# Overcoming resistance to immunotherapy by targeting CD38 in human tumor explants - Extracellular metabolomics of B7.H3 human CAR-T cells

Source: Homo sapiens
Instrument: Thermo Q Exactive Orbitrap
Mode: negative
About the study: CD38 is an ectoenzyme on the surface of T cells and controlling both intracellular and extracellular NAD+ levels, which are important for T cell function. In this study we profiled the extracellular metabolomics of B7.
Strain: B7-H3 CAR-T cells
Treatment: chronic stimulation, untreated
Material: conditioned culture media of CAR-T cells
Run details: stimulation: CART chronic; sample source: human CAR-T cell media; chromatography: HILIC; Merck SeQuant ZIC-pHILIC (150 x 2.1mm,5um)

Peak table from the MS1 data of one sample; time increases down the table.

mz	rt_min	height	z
173.045	7.56	4.6e5	-
391.154	7.56	4.5e5	-
201.088	7.56	3.5e5	-
332.135	7.56	3.5e5	-
120.066	7.56	3.4e5	-
259.045	7.58	1.9e6	-
237.124	7.58	8.9e5	-
185.056	7.58	8.4e5	-
287.057	7.58	7.7e5	-
260.053	7.58	7.0e5	-
242.040	7.58	3.8e5	-
279.098	7.58	3.6e5	-
435.078	7.58	2.8e5	-
265.056	7.60	1.4e6	-
354.031	7.60	1.3e6	-
249.061	7.60	1.0e6	-
399.096	7.60	9.2e5	1
393.149	7.60	7.7e5	-
361.140	7.60	6.7e5	-
405.104	7.60	5.1e5	-
155.035	7.60	4.4e5	-
586.178	7.60	4.4e5	-
534.145	7.60	3.4e5	-
162.056	7.60	3.3e5	-
391.000	7.60	3.2e5	-
443.012	7.62	2.8e6	1
163.040	7.62	1.8e6	1
216.087	7.62	1.7e6	1
252.087	7.62	1.2e6	1
141.019	7.62	1.0e6	-
119.050	7.62	9.7e5	-
364.039	7.62	9.3e5	-
148.043	7.62	8.5e5	-
117.036	7.62	7.9e5	-
442.016	7.62	6.9e5	-
218.022	7.62	6.2e5	-
212.075	7.62	3.4e5	-
169.098	7.62	2.8e5	-
145.062	7.62	2.8e5	-
183.029	7.62	2.7e5	-
